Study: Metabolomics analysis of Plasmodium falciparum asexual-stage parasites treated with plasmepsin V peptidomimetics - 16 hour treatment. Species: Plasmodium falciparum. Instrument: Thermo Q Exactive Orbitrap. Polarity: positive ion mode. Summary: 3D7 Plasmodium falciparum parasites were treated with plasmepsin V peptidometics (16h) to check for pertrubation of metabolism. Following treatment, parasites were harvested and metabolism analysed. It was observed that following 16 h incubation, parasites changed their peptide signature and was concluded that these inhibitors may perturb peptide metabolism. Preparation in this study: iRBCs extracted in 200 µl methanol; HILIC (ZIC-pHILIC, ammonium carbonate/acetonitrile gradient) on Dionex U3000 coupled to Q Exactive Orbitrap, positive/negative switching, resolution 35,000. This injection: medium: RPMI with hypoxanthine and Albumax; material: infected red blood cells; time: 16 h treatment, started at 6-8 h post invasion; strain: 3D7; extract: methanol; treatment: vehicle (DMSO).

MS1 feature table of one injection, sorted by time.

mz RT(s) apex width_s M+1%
340.188 910 8.1e4 8 31
608.088 910 5.8e4 16 -
157.170 910 5.3e4 32 -
457.167 910 5.1e4 9 -
383.217 910 4.9e4 29 -
212.137 910 3.6e4 8 -
185.077 910 3.6e4 16 -
133.043 910 3.5e4 9 -
308.928 910 3.5e4 10 -
212.175 910 3.4e4 8 -
172.020 911 9.8e4 14 -
146.980 911 7.4e4 227 -
696.631 911 4.8e4 4 -
342.265 911 4.7e4 6 -
318.176 911 4.4e4 10 -
408.885 911 4.3e4 6 -
249.205 911 3.4e4 39 -
341.193 912 4.1e4 20 -
239.139 912 3.7e4 32 -
212.056 912 3.6e4 7 -
285.241 913 5.4e4 19 -
429.039 913 4.0e4 14 -
1009.520 913 3.6e4 22 -
249.054 913 3.5e4 12 -
257.152 913 3.4e4 8 -
908.566 914 5.1e4 6 -
1078.472 914 3.4e4 6 -
657.677 915 7.6e4 14 -
243.107 915 7.0e4 14 -
880.570 915 3.6e4 6 -
428.036 916 2.8e5 17 -
252.048 916 2.6e5 118 9
263.052 916 1.2e5 14 -
465.992 916 8.1e4 18 -
497.336 916 5.1e4 5 -
227.152 916 4.7e4 16 -
140.917 916 4.3e4 9 -
907.566 916 4.1e4 8 -
302.899 916 3.6e4 14 -
96.928 917 1.6e5 14 -
398.324 917 5.1e4 14 -
815.696 917 4.2e4 31 -
1058.501 917 4.1e4 14 -
308.568 917 4.0e4 8 -
503.948 917 3.4e4 11 -
298.993 918 8.5e4 13 -
301.008 918 6.3e4 10 -
132.102 918 4.6e4 14 -
338.964 918 3.7e4 5 -
340.203 919 5.5e4 12 -
156.101 919 3.7e4 8 -
340.302 920 9.2e4 14 -
340.191 920 8.8e4 6 -
227.199 920 6.2e4 7 -
216.063 920 6.1e4 8 -
227.139 920 5.8e4 4 -
453.239 920 5.4e4 5 -
194.084 920 5.0e4 18 -
261.037 920 4.8e4 9 -
387.247 920 4.8e4 12 -
1007.524 920 4.3e4 13 -
526.722 920 4.0e4 11 -
163.133 920 3.5e4 15 -
243.026 921 1.0e5 11 -
250.188 921 6.0e4 46 -
245.186 921 5.8e4 30 -
493.300 921 5.0e4 12 -
340.314 921 4.7e4 7 -
958.543 921 4.5e4 38 -
387.010 921 4.3e4 10 -
453.428 921 3.6e4 7 -
680.649 921 3.4e4 11 -
96.928 922 1.7e5 26 -
349.054 922 5.9e4 9 -
336.949 922 5.8e4 14 -
278.063 922 5.7e4 13 -
351.250 922 5.2e4 13 -
430.125 922 4.1e4 21 -
718.470 922 1.0e5 64 -
938.567 922 7.6e4 20 -
238.875 922 7.1e4 41 -
627.676 922 5.7e4 10 -
608.700 922 5.5e4 11 -
222.112 922 4.9e4 16 -
557.722 922 4.8e4 5 -
526.373 922 4.4e4 12 -
215.094 922 3.9e4 5 -
106.086 922 3.6e4 9 -
578.698 923 8.4e4 42 -
727.632 923 6.8e4 27 -
707.655 923 6.0e4 23 -
209.069 923 5.0e4 11 -
1040.519 923 4.7e4 13 -
659.677 923 4.6e4 14 -
421.173 923 4.3e4 13 -
188.032 923 3.8e4 8 -
527.721 923 3.7e4 15 -
146.165 924 8.3e4 74 -
709.653 924 4.5e4 14 -
208.961 924 4.4e4 9 -
